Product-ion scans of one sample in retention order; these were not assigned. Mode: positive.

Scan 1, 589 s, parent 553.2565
          idx     ProductMz Rel. Int. (%)
-----------------------------------------
            1      115.9674             7
            2      119.0862             8
            3      166.0632             7
            4      174.0037             7
            5      178.9874             6
            6      179.1099             8
            7      233.1686             7
            8      243.8920             6
            9      278.0525             6
           10      285.1021            12
           11      286.1986             9
           12      295.1930             6
           13      296.2112             9
           14      303.2358             6
           15      313.2118            16
           16      319.0912             6
           17      319.2029             6
           18      331.2215             9
           19      333.2117             6
           20      357.1758             7
           21      381.4081             6
           22      387.2212             6
           23      411.3799             7
           24      417.3041             6
           25      426.3225            21
           26      427.3419             7
           27      427.8260             7
           28      553.2531           100

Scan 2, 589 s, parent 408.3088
          idx     ProductMz Rel. Int. (%)
-----------------------------------------
            1      110.0107            11
            2      123.0660            10
            3      125.0046            11
            4      125.9641             7
            5      147.0136            10
            6      149.1350             8
            7      150.0941             7
            8      164.1045            15
            9      178.1184             7
           10      184.0727           100
           11      185.0743             8
           12      192.1355             7
           13      197.0698             9
           14      206.1497             9
           15      224.1618             8
           16      236.0340             7
           17      250.1785            26
           18      254.1611             7
           19      264.2684            35
           20      265.2700             7
           21      266.1743            17
           22      280.8971             7
           23      294.1619             7
           24      317.2913             7
           25      332.2207             8
           26      349.1498             7
           27      360.2439             7
           28      369.2094            13

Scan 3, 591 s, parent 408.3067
          idx     ProductMz Rel. Int. (%)
-----------------------------------------
            1       95.0824            11
            2       97.9881            11
            3      108.0424            10
            4      115.0878            11
            5      129.0717            10
            6      131.0440            15
            7      136.9365            10
            8      150.9482            10
            9      157.0531            10
           10      163.1442            10
           11      164.1167            10
           12      166.0587            11
           13      184.0732           100
           14      184.8842            11
           15      185.9682            13
           16      187.1043            10
           17      188.0665            10
           18      224.1521            12
           19      250.1768            21
           20      258.1512            11
           21      264.2692            22
           22      265.2749            13
           23      299.1929            13
           24      331.1466            10
           25      332.2195            11
           26      375.0515            10
           27      388.2309            13
           28      397.2387            10

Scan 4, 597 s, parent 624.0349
          idx     ProductMz Rel. Int. (%)
-----------------------------------------
            1      331.9531             2
            2      393.9704             4
            3      413.9760             3
            4      415.9718             3
            5      455.9867             3
            6      475.9922             4
            7      477.9886             5
            8      540.0053            15
            9      541.0078             3
           10      558.0160             5
           11      622.0295           100
           12      624.0350             3

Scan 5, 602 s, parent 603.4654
          idx     ProductMz Rel. Int. (%)
-----------------------------------------
            1      107.0849             4
            2      156.9286             2
            3      241.1022             2
            4      321.2103            50
            5      322.2118             9
            6      323.2127             4
            7      328.1300             2
            8      339.2197           100
            9      340.2233            24
           10      341.2239             7
           11      343.2157             2
           12      357.2302            30
           13      358.2332             5
           14      359.2287             3
           15      359.2692             2
           16      362.2329             5
           17      421.2479             2

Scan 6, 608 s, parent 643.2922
          idx     ProductMz Rel. Int. (%)
-----------------------------------------
            1      126.0622             3
            2      177.1132             3
            3      184.0774             7
            4      205.0952             3
            5      245.1925             3
            6      277.1866             3
            7      279.0339             3
            8      314.2107             3
            9      321.2094             3
           10      322.2178             3
           11      339.2198             5
           12      345.3554             3
           13      353.0686             3
           14      357.2291             5
           15      371.2254             3
           16      375.1690             7
           17      389.2517             3
           18      405.2122             3
           19      428.0847             3
           20      472.1998             3
           21      539.8239             3
           22      540.0367             3
           23      604.3379             3
           24      622.3249             3
           25      623.3168             3
           26      632.1948             3
           27      641.3586             4
           28      643.2920           100

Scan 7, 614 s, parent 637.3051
          idx     ProductMz Rel. Int. (%)
-----------------------------------------
            1      105.0701             2
            2      133.1017             4
            3      147.1170             7
            4      163.0124             3
            5      169.0768             2
            6      175.0158             4
            7      184.0755             3
            8      189.1639             2
            9      227.0482             3
           10      239.0442             7
           11      260.9940             4
           12      283.1111             2
           13      313.1139             3
           14      337.0250            36
           15      338.0276             4
           16      339.0261             2
           17      379.0559             2
           18      393.0851            37
           19      394.0882            12
           20      469.1167            11
           21      525.1783            40
           22      526.1820            10
           23      527.1846             3
           24      581.2421           100
           25      582.2451            33
           26      583.2531             6
           27      584.2509             3
           28      637.3034            26

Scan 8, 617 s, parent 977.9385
          idx     ProductMz Rel. Int. (%)
-----------------------------------------
            1      581.2443             6
            2      582.2446             2
            3      637.3030            14
            4      638.3093             6
            5      659.2873           100
            6      660.2897            42
            7      661.2949            12
            8      677.2990             3
            9      700.3108             4
           10      975.4260             2

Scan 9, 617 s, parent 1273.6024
          idx     ProductMz Rel. Int. (%)
-----------------------------------------
            1      393.0871             2
            2      525.1794             4
            3      581.2429            41
            4      582.2455            12
            5      583.2463             2
            6      637.3055           100
            7      638.3082            38
            8      639.3099             9

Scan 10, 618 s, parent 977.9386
          idx     ProductMz Rel. Int. (%)
-----------------------------------------
            1      581.2421             5
            2      582.2447             3
            3      637.3043            15
            4      638.3070             6
            5      659.2874           100
            6      659.7883             2
            7      660.2903            43
            8      661.2911            12
            9      677.2996             3
           10      700.3146             4
           11      974.9269             2
           12      975.4302             2

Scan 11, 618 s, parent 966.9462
          idx     ProductMz Rel. Int. (%)
-----------------------------------------
            1      189.1632             2
            2      337.0239             5
            3      393.0871             6
            4      469.1197             3
            5      525.1791            10
            6      526.1816             5
            7      581.2421            63
            8      582.2455            26
            9      583.2443             3
           10      584.2531             2
           11      637.3034            81
           12      638.3073            35
           13      639.3130             8
           14      640.3062             3
           15      659.2856           100
           16      660.2903            42
           17      661.2923             7
           18      700.3099             6

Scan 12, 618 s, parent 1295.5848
          idx     ProductMz Rel. Int. (%)
-----------------------------------------
            1      581.2427             3
            2      637.3026            13
            3      638.3080             7
            4      639.3099             3
            5      659.2865           100
            6      660.2896            47
            7      661.2916            10
            8      677.2939             2
            9      700.3134             3
           10      977.4380             3
           11      977.9365             3
           12     1295.5913             3

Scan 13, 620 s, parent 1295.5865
          idx     ProductMz Rel. Int. (%)
-----------------------------------------
            1      165.1719             2
            2      204.0831             2
            3      581.2429             3
            4      582.2416             2
            5      628.2723             2
            6      637.3060            12
            7      638.3080            10
            8      653.9271             2
            9      659.2858           100
           10      659.5790             3
           11      660.2891            40
           12      661.2917             9
           13      662.2993             2
           14      677.2943             3
           15      700.3166             5
           16      702.3270             2
           17      977.9385             3
           18      978.5632             2

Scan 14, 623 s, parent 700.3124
          idx     ProductMz Rel. Int. (%)
-----------------------------------------
            1      184.0728             2
            2      638.3178             2
            3      659.2863           100
            4      659.6307             2
            5      660.2897            40
            6      661.2893            13
            7      677.2953             2
            8      700.3143             2

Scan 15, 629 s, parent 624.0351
          idx     ProductMz Rel. Int. (%)
-----------------------------------------
            1      331.9543             2
            2      393.9718             3
            3      413.9756             2
            4      415.9725             2
            5      455.9884             4
            6      475.9950             4
            7      477.9901             6
            8      540.0069            13
            9      541.0094             2
           10      558.0181             6
           11      622.0308           100
           12      624.0338             2

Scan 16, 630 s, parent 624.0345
          idx     ProductMz Rel. Int. (%)
-----------------------------------------
            1      393.9719             3
            2      415.9729             3
            3      455.9875             3
            4      475.9956             3
            5      477.9890             5
            6      540.0071            14
            7      558.0158             4
            8      622.0309           100
            9      624.0342             3

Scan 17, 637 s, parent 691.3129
          idx     ProductMz Rel. Int. (%)
-----------------------------------------
            1      126.0556             4
            2      144.0748             5
            3      184.0740             8
            4      226.9654             8
            5      247.1632             4
            6      248.0964             5
            7      252.1156             5
            8      270.1973             4
            9      275.1002             5
           10      337.2161             5
           11      357.1606             4
           12      383.9190             6
           13      388.0714             4
           14      392.0018             4
           15      409.2409             4
           16      410.0022             6
           17      415.3062             5
           18      420.7505             4
           19      432.7592             4
           20      475.2846             5
           21      506.3692             9
           22      541.0183             6
           23      546.7642             5
           24      583.8952             4
           25      601.2773             6
           26      662.6153             5
           27      677.9695             4
           28      691.3130           100

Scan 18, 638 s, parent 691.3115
          idx     ProductMz Rel. Int. (%)
-----------------------------------------
            1      102.0930            11
            2      125.9888            11
            3      184.0728             9
            4      227.1817             8
            5      239.0926             8
            6      280.3008            12
            7      296.1831             8
            8      304.0436             8
            9      329.6905             8
           10      336.8915             8
           11      372.2567             9
           12      397.1099             9
           13      404.2801             8
           14      404.8650            10
           15      495.1785             9
           16      514.1608            11
           17      525.3174             9
           18      533.3210             8
           19      539.9931            15
           20      557.7651             9
           21      563.3298             9
           22      582.0126             9
           23      603.0560             8
           24      628.5079            10
           25      630.0106            13
           26      689.0322             9
           27      689.4659             9
           28      691.3129           100

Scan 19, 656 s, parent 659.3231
          idx     ProductMz Rel. Int. (%)
-----------------------------------------
            1       97.0627             8
            2      103.0100             4
            3      135.1172             6
            4      138.0524             5
            5      139.0551             8
            6      184.0737             5
            7      184.9010             5
            8      185.0869             7
            9      196.0569             4
           10      205.0869             4
           11      252.0398             3
           12      261.1570             3
           13      264.2665             3
           14      270.9469             4
           15      285.1896             6
           16      355.9393             4
           17      367.2467             4
           18      391.0056             5
           19      412.7551             5
           20      455.3619             3
           21      463.3295             4
           22      470.7658             3
           23      473.3169             5
           24      531.0337             4
           25      595.7707             5
           26      622.0176             4
           27      656.4515             6
           28      659.3235           100

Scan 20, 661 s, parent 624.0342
          idx     ProductMz Rel. Int. (%)
-----------------------------------------
            1      393.9711             3
            2      413.9761             2
            3      455.9871             3
            4      475.9939             3
            5      477.9887             4
            6      540.0062            12
            7      558.0167             4
            8      622.0303           100
            9      624.0331             3

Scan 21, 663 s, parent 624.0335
          idx     ProductMz Rel. Int. (%)
-----------------------------------------
            1      393.9704             3
            2      413.9768             2
            3      455.9875             3
            4      475.9948             3
            5      477.9882             6
            6      540.0069            12
            7      558.0151             4
            8      622.0304           100
            9      624.0333             3

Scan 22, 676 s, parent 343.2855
          idx     ProductMz Rel. Int. (%)
-----------------------------------------
            1       91.0549             4
            2       93.0685             6
            3       96.0803             5
            4       97.1040             4
            5       98.9859             6
            6      108.0924             4
            7      110.0900             4
            8      124.1103             5
            9      125.0002            27
           10      166.0620            10
           11      166.1221             5
           12      175.0790             3
           13      184.0727           100
           14      185.0782             7
           15      186.0773             4
           16      187.1049             5
           17      197.0837             4
           18      205.1068             5
           19      213.0401             4
           20      240.2351             4
           21      242.8456             4
           22      256.2625             4
           23      257.0979             4
           24      263.2580             4
           25      264.2018             6
           26      264.2691            47
           27      265.2444             4
           28      265.2708            15

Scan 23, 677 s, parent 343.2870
          idx     ProductMz Rel. Int. (%)
-----------------------------------------
            1       91.0533             4
            2       96.0812             4
            3       98.9841             4
            4      104.1058             4
            5      115.9656             3
            6      123.0796             4
            7      123.1216             4
            8      125.0018            16
            9      134.0993             4
           10      156.8870             3
           11      166.0650             5
           12      184.0734           100
           13      185.0784            13
           14      186.1249             4
           15      191.8806             3
           16      202.0351             4
           17      225.1020             4
           18      236.2406             4
           19      256.2729             5
           20      258.2744             5
           21      264.2686            74
           22      265.2356             3
           23      265.2716            14
           24      266.2780             7
           25      278.1296             5
           26      287.1699             4
           27      341.2357             3
           28      341.2896             4

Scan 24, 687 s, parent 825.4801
          idx     ProductMz Rel. Int. (%)
-----------------------------------------
            1      125.0052            12
            2      146.9796            21
            3      153.0266            11
            4      163.1470            12
            5      184.0746           100
            6      185.0770            11
            7      206.0596            15
            8      226.0426            13
            9      293.1247            12
           10      293.9737            12
           11      305.9822            57
           12      306.0378            12
           13      306.9869            14
           14      336.1639            14
           15      366.1372            11
           16      368.1392            11
           17      373.0546            11
           18      414.7988            12
           19      517.8391            12
           20      545.2521            11
           21      603.5255            13
           22      652.5936            12
           23      686.6220            12
           24      707.5306            19
           25      725.5536            14
           26      816.8928            11
           27      822.6080            15
           28      825.4908            17

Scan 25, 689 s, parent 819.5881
          idx     ProductMz Rel. Int. (%)
-----------------------------------------
            1      109.1063             3
            2      124.9988             2
            3      131.0874             2
            4      146.9841             3
            5      184.0731           100
            6      185.0761            11
            7      186.0801             2
            8      186.1991             2
            9      225.0141             3
           10      260.9215             2
           11      265.2535             3
           12      274.0870             2
           13      282.2788             3
           14      339.2925             3
           15      532.2069             3
           16      537.5276             2
           17      631.5776             6
           18      633.5734            14
           19      634.5826             5
           20      703.2747             2
           21      815.6996             3
           22      816.7100             4
           23      817.6389             3

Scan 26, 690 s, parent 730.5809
          idx     ProductMz Rel. Int. (%)
-----------------------------------------
            1       93.0732             6
            2      107.0871             8
            3      124.9979             7
            4      136.1183             5
            5      142.0918             5
            6      146.9870             5
            7      149.1353             5
            8      155.0101             5
            9      184.0731           100
           10      185.0730            14
           11      198.0011             5
           12      244.1499             9
           13      308.2806             5
           14      308.2910             5
           15      337.2707             8
           16      339.2851            23
           17      340.2934            12
           18      392.2381             5
           19      392.2838            11
           20      401.7626             5
           21      435.7284             6
           22      448.3194             6
           23      482.7456             5
           24      536.3712             5
           25      544.4956             7
           26      582.3666             7
           27      586.0754             6
           28      727.5632             8

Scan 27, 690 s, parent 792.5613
          idx     ProductMz Rel. Int. (%)
-----------------------------------------
            1       95.0846             5
            2      104.1095             6
            3      124.9987            13
            4      137.1372             7
            5      139.1465             6
            6      155.0150             7
            7      184.0736            96
            8      185.0750            24
            9      186.0778            20
           10      194.9854             5
           11      206.1998             5
           12      226.9953             5
           13      265.2547             8
           14      267.2601             6
           15      339.2818            13
           16      341.3007             6
           17      352.2816            12
           18      354.2927             5
           19      421.2709             6
           20      457.2151             5
           21      587.4397             6
           22      605.5499           100
           23      606.5527            51
           24      607.5578            17
           25      608.5599             7
           26      725.5604             6
           27      726.5526             7
           28      789.6128            10

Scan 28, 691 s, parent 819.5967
          idx     ProductMz Rel. Int. (%)
-----------------------------------------
            1      104.1115             2
            2      124.9993             5
            3      184.0737           100
            4      185.0761            17
            5      186.0768             7
            6      211.1618             2
            7      265.2556             2
            8      283.9981             2
            9      631.5680             3
           10      632.5533             2
           11      633.5828            11
           12      634.5844             9
           13      639.4881             2
           14      731.4995             2
           15      781.0287             2
           16      784.5732             3
           17      815.6835             3
           18      816.6895             5

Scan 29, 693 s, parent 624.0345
          idx     ProductMz Rel. Int. (%)
-----------------------------------------
            1      331.9546             2
            2      393.9704             4
            3      413.9766             2
            4      415.9708             3
            5      455.9865             4
            6      475.9911             4
            7      477.9895             5
            8      540.0050            15
            9      558.0159             5
           10      622.0294           100
           11      624.0327             4

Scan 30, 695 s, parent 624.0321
          idx     ProductMz Rel. Int. (%)
-----------------------------------------
            1      331.9531             3
            2      351.9623             2
            3      393.9686             4
            4      413.9738             2
            5      415.9743             2
            6      455.9866             3
            7      475.9934             4
            8      477.9887             7
            9      540.0044            17
           10      541.0086             3
           11      558.0143             5
           12      622.0295           100
           13      624.0317             3

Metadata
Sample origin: Homo sapiens
MS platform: maXis
Material: gastrointestinal mucosal biopsy or stool
Method: organic extract, maXis
Study: Human dataset
